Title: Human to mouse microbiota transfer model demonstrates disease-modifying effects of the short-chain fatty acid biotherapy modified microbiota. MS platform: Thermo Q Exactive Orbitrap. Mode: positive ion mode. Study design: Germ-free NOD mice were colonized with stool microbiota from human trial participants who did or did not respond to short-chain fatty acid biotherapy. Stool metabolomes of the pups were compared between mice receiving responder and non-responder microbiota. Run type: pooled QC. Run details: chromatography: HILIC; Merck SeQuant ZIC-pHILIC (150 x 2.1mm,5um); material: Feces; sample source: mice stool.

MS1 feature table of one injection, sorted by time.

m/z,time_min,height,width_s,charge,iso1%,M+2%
154.0866,6.05,1.3e6,36,-,-,-
398.1446,6.05,1.3e6,22,-,-,-
247.1291,6.05,1.1e6,29,-,-,-
259.1291,6.05,1.1e6,23,-,-,-
331.1298,6.05,1.1e6,16,-,-,-
239.0552,6.05,1.0e6,20,-,-,-
196.0974,6.06,3.2e6,53,-,-,-
325.0918,6.06,2.9e6,32,-,-,-
292.1177,6.06,2.8e6,34,-,-,-
269.1132,6.06,2.8e6,15,-,-,-
364.1383,6.06,2.8e6,27,-,-,-
206.0839,6.06,2.2e6,12,-,-,-
198.0767,6.06,2.2e6,30,-,-,-
303.1344,6.06,1.7e6,41,-,-,-
286.1279,6.06,1.6e6,29,-,-,-
319.1278,6.06,1.5e6,28,-,-,-
315.1556,6.06,1.4e6,29,-,-,-
378.1550,6.06,1.4e6,5,-,-,-
344.1322,6.06,1.3e6,17,-,-,-
320.1621,6.06,1.3e6,23,-,-,-
206.1027,6.06,1.2e6,21,-,-,-
224.1285,6.06,1.2e6,95,-,-,-
305.1499,6.06,1.1e6,31,-,-,-
272.1611,6.06,1.1e6,7,-,-,-
352.1382,6.08,5.7e6,35,1,23,-
254.1026,6.08,4.0e6,65,-,-,-
296.1128,6.08,3.4e6,55,-,-,-
397.1131,6.08,2.9e6,16,-,-,-
340.1384,6.08,2.6e6,37,-,-,-
282.1329,6.08,2.5e6,41,-,-,-
170.0815,6.08,2.3e6,19,-,-,-
201.0763,6.08,2.0e6,28,-,-,-
141.1137,6.08,1.5e6,17,-,-,-
327.1075,6.08,1.4e6,56,-,-,-
246.0977,6.08,1.3e6,50,-,-,-
301.1401,6.08,1.3e6,15,-,-,-
347.1603,6.08,1.2e6,13,-,-,-
332.1131,6.08,1.2e6,60,-,-,-
256.1298,6.08,1.1e6,44,-,-,-
215.1395,6.08,1.1e6,30,-,-,-
287.1247,6.08,1.1e6,33,-,-,-
358.1492,6.08,1.0e6,15,-,-,-
258.1340,6.09,3.7e6,78,-,-,-
171.1132,6.09,3.0e6,47,-,-,-
225.0764,6.09,3.0e6,30,-,-,-
224.0922,6.09,2.9e6,45,-,-,-
244.1183,6.09,2.7e6,62,-,-,-
216.1234,6.09,2.2e6,57,-,-,-
417.2028,6.09,2.1e6,29,-,-,-
188.0923,6.09,1.9e6,74,-,-,-
248.1141,6.09,1.8e6,46,-,-,-
367.1506,6.09,1.6e6,25,-,-,-
473.2142,6.09,1.5e6,26,-,-,-
360.1651,6.09,1.3e6,38,-,-,-
396.1654,6.09,1.3e6,40,-,-,-
378.1183,6.09,1.2e6,48,-,-,-
314.1591,6.09,1.1e6,31,-,-,-
168.0660,6.09,1.1e6,33,-,-,-
375.1547,6.09,1.1e6,47,-,-,-
241.1182,6.11,2.1e6,27,-,-,-
325.1391,6.11,1.7e6,24,-,-,-
168.1135,6.11,1.3e6,36,-,-,-
111.0443,6.11,1.3e6,42,-,-,-
258.0974,6.11,1.2e6,58,-,-,-
356.1335,6.11,1.1e6,85,-,-,-
100.0858,6.11,1.1e6,27,-,-,-
329.1347,6.11,1.0e6,36,-,-,-
342.1543,6.12,5.1e6,30,1,22,-
281.0918,6.12,3.6e6,27,-,-,-
286.1416,6.12,2.3e6,38,-,-,-
354.1543,6.12,2.2e6,29,-,-,-
260.1133,6.12,2.0e6,52,-,-,-
294.1327,6.12,2.0e6,42,-,-,-
271.1121,6.12,1.9e6,38,-,-,-
165.0548,6.12,1.7e6,29,-,-,-
310.1467,6.12,1.6e6,36,-,-,-
257.1135,6.12,1.3e6,44,-,-,-
264.0867,6.12,1.3e6,44,-,-,-
189.0695,6.12,1.1e6,29,-,-,-
428.1553,6.12,1.1e6,23,-,-,-
649.9493,6.12,1.1e6,73,-,-,-
176.0922,6.12,1.0e6,58,-,-,-
236.0924,6.14,3.1e6,49,-,-,-
285.0759,6.14,2.8e6,28,-,-,-
151.0968,6.14,2.1e6,20,-,-,-
202.1079,6.14,2.1e6,45,-,-,-
140.0709,6.14,2.0e6,43,-,-,-
295.1291,6.14,1.8e6,50,-,-,-
262.1075,6.14,1.5e6,88,-,-,-
368.1706,6.14,1.5e6,37,-,-,-
220.1184,6.14,1.4e6,52,-,-,-
276.1449,6.14,1.3e6,34,-,-,-
374.1438,6.14,1.2e6,35,-,-,-
183.1133,6.14,1.2e6,36,-,-,-
231.0869,6.14,1.1e6,49,-,-,-
304.2121,6.14,1.1e6,12,-,-,-
333.1437,6.14,1.1e6,27,-,-,-
301.1767,6.14,1.0e6,81,-,-,-
214.1080,6.15,2.8e6,71,-,-,-
262.1292,6.15,1.9e6,19,-,-,-
383.1533,6.15,1.6e6,26,-,-,-
197.0926,6.15,1.5e6,60,-,-,-
124.0759,6.15,1.3e6,23,-,-,-
239.1029,6.15,1.2e6,33,-,-,-
255.1543,6.15,1.1e6,8,-,-,-
294.0970,6.17,3.8e6,50,-,-,-
284.1120,6.17,2.4e6,52,-,-,-
211.1080,6.17,2.2e6,56,-,-,-
250.1077,6.17,1.6e6,41,-,-,-
274.1289,6.17,1.6e6,36,-,-,-
100.0689,6.17,1.1e6,6,-,-,-
224.1034,6.18,5.0e6,63,-,-,-
370.1493,6.18,2.8e6,36,-,-,-
232.1184,6.18,2.3e6,27,-,-,-
334.1650,6.18,1.9e6,26,-,-,-
266.1246,6.18,1.7e6,44,-,-,-
183.0657,6.18,1.5e6,39,-,-,-
270.0976,6.20,4.7e6,48,-,-,-
225.1236,6.20,4.3e6,52,-,-,-
283.1416,6.20,3.4e6,71,-,-,-
172.0972,6.20,2.6e6,77,-,-,-
226.1190,6.20,1.9e6,38,-,-,-
229.1185,6.20,1.8e6,52,-,-,-
302.1232,6.20,1.5e6,30,-,-,-
301.1035,6.20,1.2e6,44,-,-,-
199.0607,6.20,1.1e6,59,-,-,-
218.1029,6.21,1.9e6,53,-,-,-
127.0504,6.21,1.9e6,32,-,-,-
190.0504,6.21,1.6e6,25,-,-,-
100.0825,6.21,1.3e6,6,-,-,-
220.0898,6.21,1.2e6,18,-,-,-
243.0869,6.23,5.2e6,31,-,-,-
235.0604,6.23,2.4e6,29,-,-,-
230.1028,6.24,4.7e6,48,-,-,-
351.1681,6.24,1.3e6,51,-,-,-
563.1377,6.26,5.3e6,24,-,-,-
246.1342,6.26,1.9e6,58,-,-,-
207.0658,6.26,1.2e6,34,-,-,-
238.1287,6.26,1.0e6,48,-,-,-
192.0872,6.26,1.0e6,51,-,-,-
294.0670,6.28,4.0e6,59,-,-,-
233.1499,6.28,3.6e6,73,-,-,-
300.1437,6.28,1.6e6,36,-,-,-
334.0901,6.28,1.5e6,16,-,-,-
216.0871,6.28,1.2e6,71,-,-,-
284.1255,6.28,1.2e6,21,-,-,-
100.0814,6.28,1.1e6,22,-,-,-
169.0976,6.29,3.6e6,75,-,-,-
100.0686,6.29,1.4e6,11,-,-,-
283.1080,6.29,1.4e6,25,-,-,-
330.1542,6.29,1.3e6,29,-,-,-
255.1337,6.31,2.3e6,39,-,-,-
564.1407,6.31,1.6e6,25,-,-,-
276.1083,6.31,1.2e6,75,-,-,-
309.0375,6.32,3.6e6,50,-,-,-
237.0872,6.32,1.6e6,33,-,-,-
180.0660,6.32,1.5e6,76,-,-,-
128.0708,6.32,1.2e6,74,-,-,-
218.0929,6.34,1.8e6,79,1,23,-
322.1441,6.34,1.1e6,15,-,-,-
155.0818,6.37,3.1e6,83,-,-,-
124.0589,6.37,2.7e6,67,-,-,-
134.0814,6.38,2.5e6,82,-,-,-
156.0658,6.38,2.2e6,56,-,-,-
100.0878,6.40,1.6e6,14,-,-,-
100.0643,6.40,1.3e6,11,-,-,-
186.0766,6.41,4.1e6,68,-,-,-
174.0765,6.41,2.4e6,43,-,-,-
260.1610,6.41,1.1e6,55,-,-,-
158.0815,6.43,3.8e6,86,-,-,-
235.1194,6.43,2.6e6,59,-,-,-
213.1237,6.43,2.4e6,59,-,-,-
154.0978,6.43,1.1e6,23,-,-,-
118.0864,6.44,3.1e6,81,-,-,-
295.0806,6.46,1.5e6,47,-,-,-
227.1028,6.49,4.1e6,92,-,-,-
199.1083,6.50,2.3e6,84,-,-,-
285.1573,6.52,1.5e6,49,-,-,-
212.1040,6.52,1.5e6,62,-,-,-
273.0865,6.63,1.4e6,11,-,-,-
130.1593,6.86,1.3e6,84,-,-,-
276.1961,7.15,2.1e6,57,1,22,-
124.0396,7.18,2.1e6,53,-,-,-
245.1864,7.32,1.6e6,26,1,17,-
452.3225,7.33,1.6e6,66,-,-,-
410.3272,7.41,1.4e6,16,1,30,-
103.0867,7.42,1.3e6,4,-,-,-
146.9807,7.45,1.6e6,13,-,-,-
144.9825,7.48,3.0e6,16,-,-,-
651.3611,7.50,1.5e6,14,1,36,-
568.3411,7.50,1.5e6,9,-,-,-
401.2077,7.51,3.9e6,16,1,26,-
516.3001,7.51,1.1e6,10,-,-,-
498.2888,7.51,1.1e6,7,-,-,-
595.3489,7.53,3.4e6,7,1,36,-
586.3421,7.53,2.8e6,5,1,28,-
274.1081,7.53,1.9e6,7,-,-,-
231.1708,7.54,5.4e6,7,1,10,-
273.0851,7.54,2.9e6,5,-,-,-
453.8455,7.54,1.8e6,10,-,-,-
348.1442,7.54,1.7e6,13,-,-,-
225.0764,7.54,1.7e6,17,-,-,-
621.3136,7.54,1.6e6,7,-,-,-
235.0606,7.54,1.5e6,5,-,-,-
512.2046,7.54,1.4e6,9,-,-,-
424.3070,7.54,1.3e6,6,-,-,-
456.3304,7.54,1.2e6,4,-,-,-
332.2190,7.54,1.1e6,8,-,-,-
195.1233,7.54,1.1e6,12,-,-,-
623.2832,7.54,1.0e6,4,-,-,-
362.2544,7.56,4.4e6,5,-,-,-
592.3225,7.56,3.0e6,11,-,-,-
351.1551,7.56,2.4e6,12,-,-,-
309.2063,7.56,1.8e6,10,-,-,-
943.5252,7.56,1.0e6,5,1,62,-
325.0920,7.56,1.0e6,5,-,-,-
387.2495,7.57,5.5e6,8,1,27,-
253.0713,7.57,4.0e6,10,-,-,-
630.2988,7.57,3.9e6,5,-,-,-
524.3719,7.57,3.0e6,11,1,34,-
522.3553,7.57,2.4e6,9,-,-,-
285.0760,7.57,1.5e6,15,-,-,-
293.2121,7.57,1.4e6,6,-,-,-
428.2656,7.57,1.3e6,6,-,-,-
480.3463,7.57,1.1e6,7,-,-,-
475.3264,7.59,5.2e6,7,1,25,-
400.1390,7.59,4.4e6,10,-,-,-
281.0925,7.59,3.8e6,14,-,-,-
243.0869,7.59,3.0e6,18,-,-,-
520.3384,7.59,2.7e6,8,1,40,-
355.1862,7.59,2.5e6,10,-,-,-
640.3276,7.59,2.5e6,10,-,-,-
701.4939,7.59,2.1e6,5,-,-,-
235.1083,7.60,4.4e6,12,1,22,-
219.0869,7.60,3.2e6,11,-,-,-
396.1656,7.60,1.8e6,5,-,-,-
611.2670,7.60,1.8e6,4,-,-,-
482.3248,7.60,1.4e6,5,-,-,-
250.1918,7.60,1.2e6,4,-,-,-
316.3217,7.60,1.0e6,6,-,-,-
352.1388,7.62,4.4e6,10,-,-,-
397.1131,7.62,3.0e6,40,-,-,-
473.2147,7.62,2.8e6,5,-,-,-
338.1230,7.62,2.0e6,24,-,-,-
366.1549,7.62,1.7e6,10,-,-,-
310.1652,7.62,1.3e6,5,-,-,-
396.1291,7.62,1.3e6,33,-,-,-
380.1708,7.62,1.2e6,11,-,-,-
322.1425,7.63,5.6e6,5,-,-,-
340.1383,7.63,3.8e6,10,-,-,-
354.1545,7.63,3.7e6,5,-,-,-
279.1349,7.63,3.5e6,35,-,-,-
364.1388,7.63,3.1e6,6,-,-,-
168.1137,7.63,3.0e6,5,-,-,-
298.0975,7.63,3.0e6,5,-,-,-
154.0869,7.63,2.8e6,7,-,-,-
301.1191,7.63,2.6e6,5,-,-,-
266.1393,7.63,2.5e6,7,-,-,-
450.1786,7.63,2.5e6,8,-,-,-
293.1499,7.63,2.3e6,10,-,-,-
368.1705,7.63,2.1e6,6,-,-,-
350.1238,7.63,2.0e6,14,-,-,-
372.1654,7.63,1.8e6,14,-,-,-
320.1131,7.63,1.7e6,11,-,-,-
305.1504,7.63,1.7e6,7,-,-,-
349.1754,7.63,1.7e6,9,-,-,-
384.1645,7.63,1.7e6,13,-,-,-
304.1185,7.63,1.7e6,14,-,-,-
375.1903,7.63,1.7e6,7,-,-,-
520.2787,7.63,1.6e6,5,-,-,-
358.1497,7.63,1.6e6,46,-,-,-
400.2705,7.63,1.6e6,5,-,-,-
480.3089,7.63,1.5e6,6,-,-,-
437.1928,7.63,1.5e6,24,-,-,-
326.2085,7.63,1.5e6,13,-,-,-
299.1604,7.63,1.4e6,6,-,-,-
338.1604,7.63,1.4e6,7,-,-,-
394.1504,7.63,1.4e6,14,-,-,-
302.1601,7.63,1.4e6,9,-,-,-
478.2937,7.63,1.4e6,8,-,-,-
308.2593,7.63,1.3e6,6,-,-,-
468.1865,7.63,1.3e6,8,-,-,-
412.2452,7.63,1.2e6,11,-,-,-
332.1139,7.63,1.2e6,14,-,-,-
213.1239,7.65,5.3e6,6,-,-,-
310.1288,7.65,5.3e6,13,-,-,-
425.1923,7.65,5.3e6,11,-,-,-
326.1586,7.65,4.9e6,7,-,-,-
280.1178,7.65,4.2e6,10,-,-,-
206.1182,7.65,4.2e6,5,-,-,-
266.1243,7.65,4.2e6,6,-,-,-
155.0819,7.65,4.1e6,6,-,-,-
309.1442,7.65,3.8e6,53,-,-,-
323.1233,7.65,3.8e6,6,-,-,-
323.1601,7.65,3.7e6,9,-,-,-
336.2539,7.65,3.6e6,5,-,-,-
361.1398,7.65,3.5e6,8,-,-,-
334.2383,7.65,3.4e6,6,-,-,-
296.1487,7.65,3.3e6,7,-,-,-
292.1177,7.65,3.3e6,10,-,-,-
542.2713,7.65,3.2e6,9,-,-,-
338.1359,7.65,3.2e6,4,-,-,-
211.1082,7.65,3.1e6,12,-,-,-
287.1395,7.65,3.1e6,6,-,-,-
196.1339,7.65,3.1e6,4,-,-,-
169.0978,7.65,3.1e6,5,-,-,-
317.1136,7.65,3.1e6,11,-,-,-
220.0978,7.65,3.0e6,6,-,-,-
337.1759,7.65,3.0e6,7,-,-,-
370.1491,7.65,3.0e6,63,-,-,-
326.2693,7.65,2.9e6,6,-,-,-
268.1302,7.65,2.8e6,6,-,-,-
208.1337,7.65,2.8e6,5,-,-,-
374.2456,7.65,2.7e6,3,-,-,-
264.1233,7.65,2.7e6,10,-,-,-
335.1608,7.65,2.4e6,33,-,-,-
363.1551,7.65,2.4e6,8,-,-,-
448.2810,7.65,2.3e6,6,-,-,-
321.1446,7.65,2.3e6,77,-,-,-
258.1457,7.65,2.3e6,7,-,-,-
452.3144,7.65,2.3e6,7,-,-,-
254.1506,7.65,2.3e6,8,-,-,-
402.2853,7.65,2.3e6,5,-,-,-
332.1505,7.65,2.2e6,6,-,-,-
306.1335,7.65,2.2e6,10,-,-,-
334.1290,7.65,2.2e6,14,-,-,-
198.1132,7.65,2.1e6,13,-,-,-
302.2087,7.65,2.1e6,9,-,-,-
300.1927,7.65,2.1e6,7,-,-,-
336.1444,7.65,2.1e6,9,-,-,-
316.2853,7.65,2.1e6,9,-,-,-
283.1289,7.65,2.1e6,25,-,-,-
285.1243,7.65,2.0e6,10,-,-,-
356.1705,7.65,2.0e6,4,-,-,-
278.1391,7.65,2.0e6,7,-,-,-
307.1664,7.65,2.0e6,6,-,-,-
430.3170,7.65,2.0e6,6,-,-,-
356.1340,7.65,1.9e6,33,-,-,-
273.1231,7.65,1.9e6,11,-,-,-
318.3007,7.65,1.8e6,14,-,-,-
343.1294,7.65,1.8e6,8,-,-,-
265.1550,7.65,1.8e6,7,-,-,-
336.2295,7.65,1.8e6,5,-,-,-
333.1452,7.65,1.7e6,8,-,-,-
290.1388,7.65,1.7e6,8,-,-,-
312.1584,7.65,1.7e6,5,-,-,-
432.2431,7.65,1.6e6,6,-,-,-
389.1707,7.65,1.6e6,10,-,-,-
240.1349,7.65,1.6e6,14,-,-,-
477.1436,7.65,1.6e6,11,-,-,-
212.1286,7.65,1.6e6,11,-,-,-
405.1665,7.65,1.6e6,43,-,-,-
302.1037,7.65,1.6e6,6,-,-,-
444.2132,7.65,1.5e6,7,-,-,-
369.1668,7.65,1.5e6,12,-,-,-
288.1225,7.65,1.5e6,5,-,-,-
308.1495,7.65,1.5e6,10,-,-,-
280.1546,7.65,1.5e6,15,-,-,-
336.1924,7.65,1.5e6,13,-,-,-
366.2035,7.65,1.5e6,9,-,-,-
449.1941,7.65,1.5e6,12,-,-,-
321.1823,7.65,1.4e6,6,-,-,-
234.1518,7.65,1.4e6,17,-,-,-
330.2038,7.65,1.4e6,8,-,-,-
378.1186,7.65,1.4e6,8,-,-,-
253.1552,7.65,1.3e6,17,-,-,-
428.3012,7.65,1.3e6,6,-,-,-
431.2162,7.65,1.3e6,7,-,-,-
392.1337,7.65,1.2e6,5,-,-,-
375.1560,7.65,1.2e6,10,-,-,-
341.1515,7.65,1.1e6,10,-,-,-
378.2483,7.65,1.1e6,7,-,-,-
391.2085,7.66,5.7e6,11,1,28,-
283.1657,7.66,5.5e6,6,-,-,-
295.1653,7.66,5.4e6,13,-,-,-
246.1344,7.66,5.0e6,14,-,-,-
252.1234,7.66,4.4e6,13,-,-,-
468.3071,7.66,4.3e6,7,-,-,-
541.2675,7.66,4.2e6,5,-,-,-
224.1287,7.66,4.1e6,6,-,-,-
273.1815,7.66,4.1e6,6,-,-,-
172.0973,7.66,3.9e6,10,-,-,-
239.1394,7.66,3.6e6,10,-,-,-
443.1613,7.66,3.2e6,5,-,-,-
359.2300,7.66,3.1e6,5,-,-,-
325.1759,7.66,3.0e6,11,-,-,-
308.1122,7.66,2.9e6,21,-,-,-
184.1087,7.66,2.9e6,5,-,-,-
277.1185,7.66,2.7e6,7,-,-,-
262.1079,7.66,2.6e6,7,-,-,-
217.1554,7.66,2.5e6,12,-,-,-
556.2993,7.66,2.3e6,12,-,-,-
460.2899,7.66,2.3e6,5,-,-,-
200.1400,7.66,2.3e6,6,-,-,-
250.1443,7.66,2.1e6,10,-,-,-
408.1657,7.66,2.0e6,14,-,-,-
350.2085,7.66,2.0e6,5,-,-,-
246.1129,7.66,1.9e6,5,-,-,-
347.1609,7.66,1.9e6,8,-,-,-
330.1546,7.66,1.9e6,26,-,-,-
